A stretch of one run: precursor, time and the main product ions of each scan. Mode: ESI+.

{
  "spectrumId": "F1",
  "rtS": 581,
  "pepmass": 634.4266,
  "mzs": [117.090, 123.040, 197.078, 255.118, 329.153, 389.248, 447.288, 505.329, 563.372, 631.407, 631.652, 631.902, 632.154, 634.418],
  "intensities": [50, 40, 28, 36, 56, 26, 38, 32, 27, 80, 104, 82, 50, 999]
}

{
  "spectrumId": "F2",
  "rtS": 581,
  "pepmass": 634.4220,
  "mzs": [123.041, 137.057, 157.121, 181.083, 197.078, 329.154, 389.246, 447.292, 631.403, 631.519, 631.652, 631.905, 632.154, 634.418],
  "intensities": [47, 32, 29, 40, 29, 44, 29, 34, 75, 31, 79, 70, 40, 999]
}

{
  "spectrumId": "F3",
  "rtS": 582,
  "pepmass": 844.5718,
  "mzs": [117.090, 157.103, 157.120, 175.132, 186.123, 389.250, 447.289, 505.330, 563.372, 621.412, 679.456, 737.496, 795.536, 844.572],
  "intensities": [14, 8, 9, 14, 13, 19, 22, 21, 20, 19, 25, 18, 11, 999]
}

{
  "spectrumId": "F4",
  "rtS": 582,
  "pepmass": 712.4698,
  "mzs": [99.081, 117.090, 123.042, 133.086, 137.056, 175.131, 177.112, 193.081, 197.077, 211.094, 255.120, 329.152, 709.462, 712.467],
  "intensities": [19, 28, 23, 22, 20, 19, 16, 15, 18, 20, 16, 17, 15, 999]
}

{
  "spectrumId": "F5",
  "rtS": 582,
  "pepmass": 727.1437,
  "mzs": [89.059, 99.081, 115.075, 117.090, 123.041, 133.085, 137.056, 177.110, 195.096, 197.078, 237.109, 255.116, 723.467, 727.142],
  "intensities": [15, 20, 16, 28, 25, 21, 20, 15, 14, 21, 14, 14, 14, 999]
}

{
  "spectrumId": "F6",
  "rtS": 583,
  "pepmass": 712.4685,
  "mzs": [99.079, 117.090, 123.041, 123.080, 133.085, 175.133, 181.082, 195.100, 197.076, 209.076, 253.103, 255.119, 447.289, 712.467],
  "intensities": [17, 31, 28, 14, 13, 19, 16, 15, 16, 20, 16, 17, 17, 999]
}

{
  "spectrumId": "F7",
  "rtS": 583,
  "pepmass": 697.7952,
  "mzs": [117.091, 123.041, 133.085, 137.056, 175.132, 177.111, 181.082, 195.097, 197.075, 209.077, 255.120, 361.219, 695.439, 697.791],
  "intensities": [30, 43, 18, 16, 28, 15, 16, 20, 16, 17, 17, 17, 19, 999]
}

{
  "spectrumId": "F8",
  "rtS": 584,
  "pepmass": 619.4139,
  "mzs": [329.154, 331.952, 351.957, 393.968, 413.975, 415.969, 455.981, 457.981, 475.988, 477.985, 540.000, 541.003, 558.013, 619.409],
  "intensities": [44, 88, 58, 136, 93, 101, 129, 42, 138, 255, 730, 44, 244, 999]
}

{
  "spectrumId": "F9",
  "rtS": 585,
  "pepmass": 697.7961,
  "mzs": [99.080, 117.091, 123.041, 133.085, 137.057, 157.122, 175.132, 181.083, 197.077, 209.079, 233.174, 255.120, 381.186, 697.793],
  "intensities": [22, 31, 30, 21, 15, 15, 17, 15, 15, 15, 17, 16, 15, 999]
}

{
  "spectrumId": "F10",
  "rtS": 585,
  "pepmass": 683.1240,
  "mzs": [87.043, 117.090, 123.041, 137.057, 175.132, 209.077, 237.109, 253.103, 255.119, 329.155, 679.444, 679.683, 679.936, 683.117],
  "intensities": [22, 38, 24, 28, 26, 22, 26, 23, 24, 28, 33, 27, 23, 999]
}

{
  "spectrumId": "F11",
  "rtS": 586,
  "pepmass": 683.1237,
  "mzs": [87.044, 117.091, 123.041, 137.057, 175.131, 181.085, 197.078, 237.109, 255.119, 389.249, 505.332, 679.447, 679.690, 683.120],
  "intensities": [18, 39, 31, 19, 27, 17, 22, 18, 16, 22, 16, 28, 24, 999]
}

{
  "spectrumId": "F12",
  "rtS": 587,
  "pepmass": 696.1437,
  "mzs": [117.090, 123.042, 197.077, 209.079, 389.251, 425.257, 447.292, 505.338, 563.378, 621.414, 692.456, 692.787, 693.123, 693.453],
  "intensities": [363, 374, 298, 259, 313, 256, 334, 261, 291, 265, 571, 999, 612, 399]
}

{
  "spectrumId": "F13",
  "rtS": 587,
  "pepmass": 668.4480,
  "mzs": [115.076, 117.090, 123.042, 137.056, 157.122, 175.133, 181.083, 195.098, 233.173, 237.110, 255.121, 389.251, 447.289, 668.444],
  "intensities": [20, 49, 55, 22, 21, 23, 28, 28, 31, 20, 28, 21, 21, 999]
}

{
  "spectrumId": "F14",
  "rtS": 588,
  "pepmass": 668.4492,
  "mzs": [117.091, 123.042, 133.086, 137.058, 175.133, 181.084, 197.078, 233.174, 237.110, 255.120, 389.249, 447.289, 505.336, 668.446],
  "intensities": [45, 40, 23, 21, 28, 34, 26, 20, 23, 21, 20, 24, 24, 999]
}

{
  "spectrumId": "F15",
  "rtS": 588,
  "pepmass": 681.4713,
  "mzs": [117.092, 175.132, 181.084, 197.079, 447.292, 505.334, 563.374, 677.778, 678.108, 678.447, 678.940, 679.186, 679.445, 679.691],
  "intensities": [543, 407, 421, 504, 466, 419, 470, 706, 896, 729, 555, 999, 982, 456]
}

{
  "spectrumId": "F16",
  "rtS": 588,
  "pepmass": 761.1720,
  "mzs": [89.059, 117.092, 123.041, 133.085, 137.056, 147.101, 175.132, 177.113, 195.100, 197.078, 255.119, 534.336, 759.479, 761.171],
  "intensities": [18, 21, 24, 23, 13, 12, 15, 14, 16, 13, 11, 12, 14, 999]
}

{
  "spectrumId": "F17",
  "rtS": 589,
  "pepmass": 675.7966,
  "mzs": [115.075, 117.092, 123.042, 175.132, 186.125, 197.079, 255.120, 319.175, 329.157, 389.254, 432.271, 435.257, 447.296, 673.527],
  "intensities": [492, 999, 637, 924, 511, 583, 721, 492, 687, 746, 573, 556, 960, 527]
}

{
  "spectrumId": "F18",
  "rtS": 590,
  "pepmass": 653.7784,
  "mzs": [87.045, 117.091, 123.042, 175.134, 181.086, 197.079, 209.080, 211.097, 329.159, 389.249, 446.288, 449.272, 505.334, 653.771],
  "intensities": [29, 67, 64, 33, 35, 26, 37, 30, 32, 23, 24, 24, 33, 999]
}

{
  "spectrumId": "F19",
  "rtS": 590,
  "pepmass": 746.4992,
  "mzs": [87.045, 117.091, 123.042, 133.085, 137.058, 157.122, 175.134, 177.113, 181.084, 209.080, 255.122, 403.246, 743.621, 746.497],
  "intensities": [13, 26, 23, 22, 23, 15, 18, 17, 15, 16, 14, 16, 15, 999]
}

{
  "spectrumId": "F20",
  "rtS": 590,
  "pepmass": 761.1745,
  "mzs": [89.060, 99.081, 117.093, 123.042, 133.086, 137.057, 175.133, 177.113, 195.100, 197.080, 237.111, 255.120, 329.160, 761.173],
  "intensities": [16, 12, 20, 25, 28, 14, 15, 15, 12, 17, 17, 19, 14, 999]
}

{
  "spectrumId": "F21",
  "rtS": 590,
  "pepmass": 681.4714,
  "mzs": [117.091, 123.042, 137.059, 197.078, 211.093, 255.120, 447.294, 505.332, 677.781, 678.111, 678.449, 678.781, 679.192, 679.445],
  "intensities": [223, 315, 205, 294, 213, 216, 307, 194, 585, 999, 589, 163, 173, 286]
}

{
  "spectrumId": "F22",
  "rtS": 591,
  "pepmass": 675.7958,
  "mzs": [117.091, 123.042, 137.057, 175.133, 181.084, 195.099, 197.078, 209.077, 255.120, 329.160, 374.226, 447.293, 673.536, 673.570],
  "intensities": [852, 850, 753, 552, 515, 609, 999, 490, 506, 683, 493, 800, 503, 601]
}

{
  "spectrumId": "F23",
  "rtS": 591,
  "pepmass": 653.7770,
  "mzs": [117.092, 123.042, 157.125, 175.133, 181.084, 195.099, 209.079, 253.106, 389.253, 447.293, 449.276, 505.338, 563.381, 653.774],
  "intensities": [35, 26, 19, 16, 19, 17, 16, 16, 21, 29, 19, 26, 18, 999]
}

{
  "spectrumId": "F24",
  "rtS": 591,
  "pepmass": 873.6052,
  "mzs": [117.092, 175.134, 186.125, 233.176, 389.254, 447.296, 505.338, 563.379, 621.421, 679.464, 737.507, 738.505, 795.545, 873.604],
  "intensities": [19, 21, 13, 10, 18, 19, 20, 22, 24, 22, 19, 11, 15, 999]
}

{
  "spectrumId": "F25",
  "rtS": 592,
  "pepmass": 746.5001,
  "mzs": [89.061, 99.081, 117.092, 123.042, 133.088, 137.058, 175.133, 177.114, 223.097, 233.175, 255.123, 329.160, 389.254, 746.499],
  "intensities": [24, 14, 22, 31, 21, 18, 17, 12, 12, 12, 18, 15, 12, 999]
}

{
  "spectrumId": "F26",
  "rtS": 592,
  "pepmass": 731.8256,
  "mzs": [87.044, 89.059, 117.092, 123.042, 133.086, 137.059, 175.134, 177.113, 197.080, 233.175, 329.157, 369.194, 729.538, 731.823],
  "intensities": [12, 14, 26, 23, 19, 18, 12, 17, 13, 12, 13, 16, 12, 999]
}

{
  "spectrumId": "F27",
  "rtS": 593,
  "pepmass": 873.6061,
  "mzs": [117.091, 175.134, 233.175, 389.252, 447.296, 505.340, 563.379, 621.421, 679.461, 737.506, 795.546, 824.552, 853.594, 873.606],
  "intensities": [21, 15, 11, 16, 23, 18, 22, 22, 23, 19, 20, 10, 12, 999]
}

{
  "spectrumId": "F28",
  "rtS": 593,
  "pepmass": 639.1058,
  "mzs": [117.092, 123.042, 157.122, 175.135, 181.086, 197.079, 209.079, 237.111, 389.253, 447.296, 505.335, 621.421, 635.670, 639.100],
  "intensities": [28, 31, 17, 20, 18, 26, 26, 19, 24, 28, 21, 19, 22, 999]
}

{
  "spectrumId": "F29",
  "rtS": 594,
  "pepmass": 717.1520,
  "mzs": [115.077, 117.091, 123.042, 133.086, 137.058, 157.124, 175.133, 209.078, 237.108, 255.122, 329.160, 715.466, 715.585, 717.149],
  "intensities": [14, 25, 29, 17, 15, 16, 15, 16, 14, 21, 15, 26, 18, 999]
}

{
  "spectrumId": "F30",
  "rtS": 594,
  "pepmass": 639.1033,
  "mzs": [117.093, 123.042, 137.058, 181.085, 197.082, 209.081, 237.112, 329.159, 389.254, 419.266, 447.297, 505.338, 563.382, 639.102],
  "intensities": [24, 29, 15, 16, 15, 15, 16, 16, 21, 17, 23, 23, 15, 999]
}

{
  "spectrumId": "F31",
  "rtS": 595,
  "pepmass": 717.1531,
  "mzs": [99.082, 115.077, 117.092, 123.043, 133.087, 137.058, 175.135, 177.112, 209.080, 329.159, 447.298, 715.468, 715.589, 717.151],
  "intensities": [14, 16, 20, 17, 15, 14, 15, 13, 11, 12, 12, 25, 12, 999]
}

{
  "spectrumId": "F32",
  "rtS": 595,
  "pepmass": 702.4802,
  "mzs": [117.093, 123.043, 137.059, 175.135, 181.085, 197.080, 209.079, 253.107, 255.124, 323.149, 329.161, 385.192, 419.266, 702.475],
  "intensities": [30, 32, 29, 25, 25, 28, 19, 18, 20, 19, 32, 20, 19, 999]
}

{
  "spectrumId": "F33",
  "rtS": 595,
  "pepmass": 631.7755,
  "mzs": [117.093, 123.043, 137.060, 181.086, 197.080, 209.080, 255.123, 329.159, 389.255, 424.273, 438.287, 447.298, 453.298, 629.544],
  "intensities": [410, 879, 571, 480, 564, 379, 469, 999, 401, 366, 343, 453, 361, 482]
}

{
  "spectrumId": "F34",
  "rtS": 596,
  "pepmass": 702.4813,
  "mzs": [115.077, 117.092, 123.043, 133.088, 137.059, 175.135, 181.085, 197.079, 211.098, 329.159, 447.291, 621.427, 699.554, 702.477],
  "intensities": [13, 21, 25, 16, 16, 31, 16, 14, 13, 13, 13, 13, 17, 999]
}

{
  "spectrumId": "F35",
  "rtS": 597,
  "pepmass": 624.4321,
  "mzs": [477.994, 540.012, 622.035, 624.427],
  "intensities": [41, 117, 999, 154]
}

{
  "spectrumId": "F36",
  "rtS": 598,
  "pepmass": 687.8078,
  "mzs": [99.084, 117.093, 123.044, 137.059, 157.126, 175.136, 195.102, 197.081, 209.082, 255.125, 329.161, 685.449, 685.581, 687.804],
  "intensities": [28, 40, 35, 29, 25, 20, 19, 21, 23, 23, 35, 22, 32, 999]
}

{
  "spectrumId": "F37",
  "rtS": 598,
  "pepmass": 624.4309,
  "mzs": [477.995, 540.013, 622.036, 624.429],
  "intensities": [42, 125, 999, 211]
}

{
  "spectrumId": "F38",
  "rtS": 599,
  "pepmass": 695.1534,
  "mzs": [117.093, 123.044, 133.088, 175.135, 197.082, 389.255, 403.255, 432.277, 438.294, 447.298, 461.295, 490.318, 679.469, 693.465],
  "intensities": [736, 667, 573, 972, 471, 471, 685, 551, 471, 549, 654, 750, 517, 999]
}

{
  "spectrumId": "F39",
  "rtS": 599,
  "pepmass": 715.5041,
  "mzs": [117.093, 123.044, 137.059, 157.125, 197.081, 209.082, 389.256, 447.300, 505.341, 621.425, 711.811, 712.145, 712.481, 712.815],
  "intensities": [315, 397, 230, 217, 318, 243, 286, 291, 331, 264, 690, 999, 694, 280]
}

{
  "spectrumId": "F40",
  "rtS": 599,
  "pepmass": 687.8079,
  "mzs": [99.082, 117.094, 123.044, 137.060, 175.136, 181.087, 255.125, 329.163, 389.257, 447.300, 505.343, 563.386, 685.581, 687.806],
  "intensities": [18, 26, 24, 17, 21, 14, 17, 16, 17, 19, 18, 14, 17, 999]
}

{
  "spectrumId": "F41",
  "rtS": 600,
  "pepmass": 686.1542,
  "mzs": [117.093, 123.044, 175.136, 329.162, 468.309, 621.428, 679.469, 682.462, 682.703, 682.793, 682.956, 683.129, 683.203, 683.462],
  "intensities": [637, 634, 343, 482, 367, 349, 380, 577, 999, 596, 678, 353, 519, 460]
}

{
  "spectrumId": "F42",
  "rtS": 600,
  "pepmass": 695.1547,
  "mzs": [117.093, 123.043, 175.136, 377.222, 380.251, 389.256, 403.253, 409.272, 432.275, 447.299, 461.299, 490.320, 548.361, 693.464],
  "intensities": [999, 610, 437, 491, 457, 525, 428, 476, 520, 682, 612, 460, 431, 669]
}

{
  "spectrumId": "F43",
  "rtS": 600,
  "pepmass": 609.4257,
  "mzs": [117.093, 123.044, 137.059, 181.087, 195.103, 197.082, 253.113, 329.163, 351.227, 389.257, 447.299, 505.343, 563.384, 609.421],
  "intensities": [30, 43, 18, 19, 20, 22, 18, 17, 17, 39, 37, 30, 32, 999]
}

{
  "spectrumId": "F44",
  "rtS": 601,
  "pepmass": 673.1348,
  "mzs": [115.077, 117.093, 123.044, 137.059, 175.135, 209.082, 329.165, 389.255, 447.302, 505.343, 563.386, 671.446, 671.566, 673.131],
  "intensities": [18, 33, 30, 19, 24, 16, 20, 17, 25, 21, 19, 60, 21, 999]
}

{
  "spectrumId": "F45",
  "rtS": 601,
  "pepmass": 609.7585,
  "mzs": [123.044, 175.136, 181.086, 193.087, 197.084, 255.125, 389.259, 409.277, 438.293, 447.304, 448.306, 505.342, 563.389, 609.757],
  "intensities": [33, 17, 23, 18, 16, 16, 32, 17, 18, 29, 17, 29, 33, 999]
}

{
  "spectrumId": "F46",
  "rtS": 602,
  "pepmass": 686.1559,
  "mzs": [123.044, 175.136, 197.082, 329.164, 389.259, 447.303, 468.309, 621.432, 679.468, 682.460, 682.705, 682.796, 683.134, 683.467],
  "intensities": [824, 442, 422, 475, 450, 700, 409, 504, 431, 787, 461, 999, 715, 430]
}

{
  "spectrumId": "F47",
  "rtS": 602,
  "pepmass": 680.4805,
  "mzs": [117.093, 123.043, 175.137, 389.257, 391.239, 409.277, 410.263, 438.296, 439.286, 447.301, 468.305, 505.347, 605.390, 621.426],
  "intensities": [976, 849, 858, 999, 814, 758, 886, 940, 732, 821, 824, 913, 782, 758]
}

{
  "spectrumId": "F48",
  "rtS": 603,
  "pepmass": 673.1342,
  "mzs": [115.078, 117.094, 123.044, 181.088, 329.164, 389.261, 417.273, 447.302, 505.348, 563.387, 621.432, 671.447, 671.573, 673.133],
  "intensities": [18, 25, 20, 15, 20, 18, 16, 19, 15, 20, 17, 29, 15, 999]
}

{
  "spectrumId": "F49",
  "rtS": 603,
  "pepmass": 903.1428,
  "mzs": [175.137, 186.129, 389.259, 447.303, 505.344, 563.388, 621.430, 679.473, 737.518, 795.557, 843.910, 844.248, 901.633, 903.142],
  "intensities": [15, 11, 17, 20, 19, 24, 19, 23, 19, 18, 17, 12, 28, 999]
}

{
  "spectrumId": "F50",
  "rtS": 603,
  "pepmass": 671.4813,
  "mzs": [117.095, 123.045, 137.060, 181.088, 255.126, 389.259, 405.254, 446.293, 447.300, 475.315, 505.345, 563.385, 621.430, 668.453],
  "intensities": [864, 799, 593, 679, 502, 899, 506, 620, 999, 569, 755, 607, 636, 649]
}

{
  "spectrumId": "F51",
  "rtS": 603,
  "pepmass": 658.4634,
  "mzs": [117.094, 123.044, 137.060, 175.137, 193.088, 197.084, 233.179, 329.165, 389.257, 447.301, 505.346, 621.427, 655.580, 658.457],
  "intensities": [32, 35, 20, 21, 17, 24, 16, 23, 21, 25, 21, 21, 17, 999]
}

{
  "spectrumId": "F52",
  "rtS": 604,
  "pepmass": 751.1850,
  "mzs": [87.047, 99.083, 117.092, 123.043, 133.089, 157.126, 175.137, 197.083, 233.180, 447.293, 453.302, 468.308, 563.373, 751.183],
  "intensities": [9, 10, 20, 13, 19, 9, 11, 9, 11, 9, 9, 9, 10, 999]
}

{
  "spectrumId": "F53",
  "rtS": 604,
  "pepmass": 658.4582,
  "mzs": [117.094, 123.044, 137.060, 175.136, 197.083, 255.126, 329.163, 389.257, 419.271, 447.304, 505.346, 563.385, 621.435, 658.456],
  "intensities": [20, 24, 21, 15, 18, 17, 16, 20, 16, 23, 15, 15, 19, 999]
}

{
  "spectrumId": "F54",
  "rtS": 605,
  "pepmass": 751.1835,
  "mzs": [99.082, 115.079, 117.093, 123.045, 133.089, 157.125, 175.136, 181.088, 233.180, 389.253, 447.295, 476.305, 505.340, 751.181],
  "intensities": [11, 19, 14, 14, 16, 14, 12, 11, 10, 11, 11, 10, 11, 999]
}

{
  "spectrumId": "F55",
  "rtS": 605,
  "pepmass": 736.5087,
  "mzs": [115.077, 117.093, 123.044, 133.089, 137.061, 157.126, 175.136, 181.088, 197.083, 233.178, 255.128, 391.240, 446.294, 736.506],
  "intensities": [13, 18, 20, 21, 11, 10, 21, 14, 11, 11, 12, 10, 10, 999]
}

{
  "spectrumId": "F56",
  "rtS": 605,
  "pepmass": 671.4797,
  "mzs": [117.094, 123.044, 181.088, 197.082, 237.114, 255.126, 313.166, 329.165, 389.256, 446.293, 447.303, 505.344, 563.382, 668.125],
  "intensities": [580, 999, 711, 863, 740, 507, 540, 787, 640, 588, 766, 666, 651, 925]
}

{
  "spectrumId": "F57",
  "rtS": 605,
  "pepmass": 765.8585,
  "mzs": [89.061, 117.093, 123.043, 177.116, 197.083, 255.124, 403.202, 447.296, 469.294, 505.337, 527.340, 563.383, 737.511, 765.857],
  "intensities": [16, 27, 21, 15, 14, 15, 14, 26, 17, 19, 14, 17, 15, 999]
}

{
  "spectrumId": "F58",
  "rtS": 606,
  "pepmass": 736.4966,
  "mzs": [89.061, 99.081, 115.075, 117.092, 123.042, 133.087, 175.133, 177.113, 181.086, 193.085, 233.177, 255.121, 447.295, 736.495],
  "intensities": [10, 13, 11, 21, 16, 13, 12, 10, 10, 11, 10, 10, 11, 999]
}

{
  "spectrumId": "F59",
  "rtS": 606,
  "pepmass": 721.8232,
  "mzs": [117.091, 123.043, 133.088, 175.133, 195.100, 197.079, 233.175, 329.159, 453.298, 718.967, 719.219, 719.469, 719.718, 721.820],
  "intensities": [16, 18, 19, 19, 15, 15, 18, 15, 16, 44, 72, 50, 30, 999]
}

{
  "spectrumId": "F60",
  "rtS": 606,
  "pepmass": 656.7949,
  "mzs": [123.042, 137.059, 181.084, 197.079, 209.079, 329.158, 389.252, 409.269, 419.262, 424.271, 447.297, 505.337, 563.379, 621.418],
  "intensities": [862, 637, 934, 999, 831, 738, 673, 712, 621, 620, 912, 738, 730, 663]
}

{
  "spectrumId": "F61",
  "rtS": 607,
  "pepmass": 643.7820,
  "mzs": [117.091, 123.042, 137.057, 157.122, 181.084, 197.082, 209.078, 237.112, 329.158, 341.159, 389.254, 433.278, 447.294, 505.344],
  "intensities": [508, 999, 637, 573, 616, 577, 550, 441, 886, 473, 620, 477, 568, 433]
}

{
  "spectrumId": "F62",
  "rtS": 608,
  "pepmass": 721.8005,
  "mzs": [89.057, 99.079, 117.088, 123.039, 133.083, 157.119, 197.074, 389.241, 718.944, 719.197, 719.451, 719.701, 719.955, 721.798],
  "intensities": [12, 14, 23, 18, 13, 11, 13, 13, 18, 26, 26, 12, 12, 999]
}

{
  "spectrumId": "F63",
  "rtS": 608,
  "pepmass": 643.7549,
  "mzs": [117.089, 123.038, 137.054, 181.079, 197.074, 237.105, 255.114, 329.147, 375.226, 389.238, 402.249, 431.268, 447.280, 643.750],
  "intensities": [25, 35, 25, 17, 17, 17, 25, 27, 19, 20, 20, 20, 28, 999]
}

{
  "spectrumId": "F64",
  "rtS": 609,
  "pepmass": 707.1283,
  "mzs": [99.078, 115.073, 117.089, 123.038, 133.083, 137.054, 175.129, 181.080, 197.073, 329.150, 387.189, 389.239, 447.281, 707.123],
  "intensities": [15, 14, 32, 18, 15, 19, 21, 15, 16, 15, 18, 13, 19, 999]
}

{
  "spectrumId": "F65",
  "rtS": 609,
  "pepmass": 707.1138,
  "mzs": [89.057, 108.081, 115.070, 117.087, 123.037, 133.081, 137.052, 157.115, 175.126, 223.084, 233.166, 389.234, 447.274, 707.111],
  "intensities": [12, 12, 15, 25, 17, 14, 12, 12, 22, 11, 13, 12, 20, 999]
}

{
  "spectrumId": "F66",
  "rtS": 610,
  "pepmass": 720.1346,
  "mzs": [117.087, 175.125, 255.110, 389.233, 403.230, 432.248, 447.272, 505.314, 621.392, 679.430, 716.440, 716.776, 717.108, 717.449],
  "intensities": [524, 427, 419, 400, 451, 388, 377, 442, 413, 520, 999, 944, 780, 415]
}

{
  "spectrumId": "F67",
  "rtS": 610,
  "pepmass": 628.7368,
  "mzs": [117.086, 123.037, 137.051, 175.125, 181.077, 197.070, 209.070, 237.100, 329.142, 389.233, 447.273, 505.313, 621.395, 628.731],
  "intensities": [26, 44, 26, 21, 27, 23, 22, 26, 28, 32, 46, 31, 29, 999]
}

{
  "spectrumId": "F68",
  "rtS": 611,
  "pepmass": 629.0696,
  "mzs": [117.086, 123.037, 137.052, 181.077, 329.145, 389.235, 409.253, 447.278, 505.314, 563.356, 621.392, 627.384, 627.509, 629.068],
  "intensities": [24, 34, 20, 22, 25, 33, 22, 38, 31, 29, 27, 26, 39, 999]
}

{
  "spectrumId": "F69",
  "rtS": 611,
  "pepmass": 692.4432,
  "mzs": [87.041, 108.082, 117.087, 123.036, 157.115, 175.126, 181.077, 197.070, 255.111, 329.144, 389.236, 447.276, 505.311, 692.438],
  "intensities": [14, 14, 26, 18, 14, 24, 15, 17, 14, 21, 20, 20, 17, 999]
}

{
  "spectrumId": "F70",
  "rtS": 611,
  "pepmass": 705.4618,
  "mzs": [117.087, 123.036, 175.126, 438.269, 439.258, 447.275, 497.301, 505.313, 563.356, 621.393, 679.429, 701.774, 702.101, 702.438],
  "intensities": [949, 717, 678, 561, 504, 742, 612, 595, 525, 564, 635, 735, 912, 999]
}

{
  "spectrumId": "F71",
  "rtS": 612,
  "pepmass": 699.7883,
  "mzs": [117.086, 175.127, 380.232, 381.219, 410.242, 438.269, 439.260, 447.274, 468.280, 505.313, 696.929, 697.173, 697.427, 697.679],
  "intensities": [650, 532, 444, 462, 480, 507, 720, 744, 692, 519, 663, 906, 999, 625]
}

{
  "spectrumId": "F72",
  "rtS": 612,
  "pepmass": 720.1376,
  "mzs": [123.037, 197.072, 255.112, 389.237, 432.251, 447.274, 505.316, 563.349, 621.392, 679.428, 716.442, 716.780, 717.112, 717.448],
  "intensities": [508, 397, 358, 384, 378, 609, 393, 446, 432, 359, 821, 999, 735, 422]
}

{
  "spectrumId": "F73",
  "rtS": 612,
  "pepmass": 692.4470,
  "mzs": [115.073, 117.087, 123.038, 175.128, 329.148, 380.232, 389.239, 446.272, 447.278, 463.268, 505.320, 621.398, 679.439, 692.445],
  "intensities": [12, 18, 13, 22, 12, 12, 18, 13, 18, 11, 16, 12, 13, 999]
}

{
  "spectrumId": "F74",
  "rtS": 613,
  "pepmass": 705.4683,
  "mzs": [117.087, 175.128, 197.071, 329.148, 439.265, 447.278, 497.304, 505.317, 563.354, 671.363, 679.438, 701.772, 702.107, 702.442],
  "intensities": [893, 639, 534, 682, 648, 835, 523, 624, 528, 505, 560, 677, 999, 880]
}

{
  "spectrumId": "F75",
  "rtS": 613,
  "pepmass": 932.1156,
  "mzs": [117.088, 175.129, 389.240, 447.281, 505.319, 563.358, 621.399, 679.439, 737.476, 795.514, 853.561, 877.885, 930.605, 932.115],
  "intensities": [20, 13, 18, 19, 16, 15, 21, 24, 26, 17, 15, 12, 25, 999]
}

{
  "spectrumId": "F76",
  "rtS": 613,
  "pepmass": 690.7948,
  "mzs": [117.087, 123.037, 157.116, 175.127, 197.072, 329.147, 380.230, 388.231, 389.237, 447.279, 504.309, 505.316, 563.355, 679.436],
  "intensities": [991, 802, 672, 687, 732, 773, 660, 619, 900, 999, 684, 907, 890, 914]
}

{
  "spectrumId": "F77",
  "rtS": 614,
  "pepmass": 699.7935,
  "mzs": [117.088, 123.038, 137.054, 197.072, 389.239, 439.264, 447.281, 468.283, 497.304, 505.319, 526.325, 671.361, 697.186, 697.433],
  "intensities": [810, 836, 681, 671, 684, 913, 936, 788, 659, 700, 665, 752, 639, 999]
}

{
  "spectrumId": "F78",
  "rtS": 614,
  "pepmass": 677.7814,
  "mzs": [117.089, 123.039, 137.054, 175.130, 389.244, 447.286, 505.328, 621.408, 674.926, 675.176, 675.428, 675.678, 675.928, 677.778],
  "intensities": [34, 26, 17, 25, 25, 22, 17, 23, 57, 81, 84, 31, 19, 999]
}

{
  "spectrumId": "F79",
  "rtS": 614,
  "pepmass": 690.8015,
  "mzs": [117.089, 123.039, 175.129, 181.080, 197.075, 329.151, 389.243, 446.277, 447.283, 475.296, 505.324, 563.366, 679.445, 687.445],
  "intensities": [813, 525, 489, 593, 556, 695, 593, 581, 999, 718, 564, 601, 661, 501]
}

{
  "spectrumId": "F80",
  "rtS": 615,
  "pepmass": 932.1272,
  "mzs": [117.089, 157.118, 175.130, 389.245, 447.284, 505.325, 563.367, 621.407, 679.448, 737.490, 795.532, 853.570, 877.896, 932.127],
  "intensities": [17, 14, 15, 17, 17, 18, 22, 20, 24, 23, 18, 11, 14, 999]
}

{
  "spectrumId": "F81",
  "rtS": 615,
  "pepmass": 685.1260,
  "mzs": [117.089, 123.040, 175.130, 329.150, 380.241, 405.241, 417.255, 446.275, 447.283, 467.299, 475.299, 504.317, 505.325, 679.449],
  "intensities": [846, 999, 704, 599, 597, 552, 913, 847, 825, 572, 939, 648, 796, 606]
}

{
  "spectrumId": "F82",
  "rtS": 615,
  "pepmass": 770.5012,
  "mzs": [115.073, 117.090, 123.040, 133.083, 137.055, 157.121, 175.130, 181.081, 197.075, 233.170, 237.106, 425.258, 755.480, 770.501],
  "intensities": [9, 23, 17, 11, 9, 10, 10, 8, 8, 9, 8, 10, 9, 999]
}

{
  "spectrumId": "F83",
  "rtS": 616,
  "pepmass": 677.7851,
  "mzs": [117.090, 123.041, 175.129, 389.247, 419.258, 424.267, 447.287, 453.289, 505.328, 563.368, 674.935, 675.183, 675.432, 677.783],
  "intensities": [13, 15, 12, 20, 13, 12, 17, 13, 17, 12, 22, 29, 29, 999]
}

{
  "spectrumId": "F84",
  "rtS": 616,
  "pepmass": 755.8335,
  "mzs": [99.080, 115.075, 117.090, 123.040, 133.084, 175.131, 233.174, 388.235, 446.277, 497.313, 519.329, 563.369, 753.491, 755.831],
  "intensities": [8, 10, 18, 21, 13, 16, 9, 8, 8, 10, 8, 8, 8, 999]
}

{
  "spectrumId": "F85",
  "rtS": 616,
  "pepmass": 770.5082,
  "mzs": [89.059, 99.080, 117.090, 123.040, 133.086, 157.121, 197.077, 237.108, 447.280, 505.328, 563.358, 621.403, 679.441, 770.506],
  "intensities": [10, 10, 16, 13, 10, 9, 13, 10, 13, 10, 12, 11, 11, 999]
}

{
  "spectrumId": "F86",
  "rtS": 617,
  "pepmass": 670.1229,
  "mzs": [117.090, 123.041, 175.131, 329.153, 389.245, 395.248, 409.263, 419.256, 424.268, 438.283, 447.288, 453.288, 482.309, 511.328],
  "intensities": [787, 563, 623, 773, 509, 999, 662, 626, 766, 504, 662, 735, 605, 665]
}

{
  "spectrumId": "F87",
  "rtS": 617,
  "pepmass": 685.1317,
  "mzs": [117.091, 123.041, 175.131, 181.081, 197.077, 253.102, 255.117, 329.154, 389.249, 446.279, 447.288, 475.300, 679.451, 683.623],
  "intensities": [600, 937, 687, 552, 570, 567, 522, 572, 536, 685, 999, 705, 574, 538]
}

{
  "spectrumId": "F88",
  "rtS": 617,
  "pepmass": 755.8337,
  "mzs": [89.059, 99.080, 117.089, 123.041, 133.084, 137.055, 157.121, 175.131, 181.081, 197.078, 447.289, 461.289, 505.329, 755.833],
  "intensities": [10, 13, 14, 14, 11, 12, 9, 14, 10, 10, 14, 9, 10, 999]
}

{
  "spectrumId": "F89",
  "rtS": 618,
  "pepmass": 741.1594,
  "mzs": [99.080, 117.091, 123.041, 133.085, 157.120, 175.132, 181.083, 193.082, 197.078, 447.286, 504.321, 737.494, 739.360, 741.158],
  "intensities": [14, 28, 12, 11, 10, 13, 10, 10, 14, 10, 10, 11, 10, 999]
}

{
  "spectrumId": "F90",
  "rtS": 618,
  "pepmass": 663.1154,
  "mzs": [117.090, 123.040, 175.132, 181.082, 197.077, 255.118, 329.155, 389.250, 402.254, 447.287, 505.329, 563.369, 621.411, 663.109],
  "intensities": [22, 31, 36, 21, 29, 23, 28, 23, 19, 23, 24, 20, 21, 999]
}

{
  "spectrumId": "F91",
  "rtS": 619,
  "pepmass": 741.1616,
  "mzs": [115.075, 117.090, 133.086, 137.056, 157.122, 175.132, 432.264, 447.291, 461.288, 505.333, 519.328, 679.451, 737.487, 741.160],
  "intensities": [9, 14, 9, 8, 9, 14, 9, 11, 9, 10, 9, 8, 9, 999]
}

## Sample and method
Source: Mus musculus
MS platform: maXis
Study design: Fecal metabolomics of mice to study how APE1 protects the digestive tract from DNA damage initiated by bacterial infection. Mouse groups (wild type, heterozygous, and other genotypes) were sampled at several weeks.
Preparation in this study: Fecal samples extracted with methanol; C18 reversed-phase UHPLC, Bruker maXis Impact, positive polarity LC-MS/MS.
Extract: methanol
Method: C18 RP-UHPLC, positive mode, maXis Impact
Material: feces
Study: SEED Mouse Fecal
Keywords: mouse, fecal, SEED
Repository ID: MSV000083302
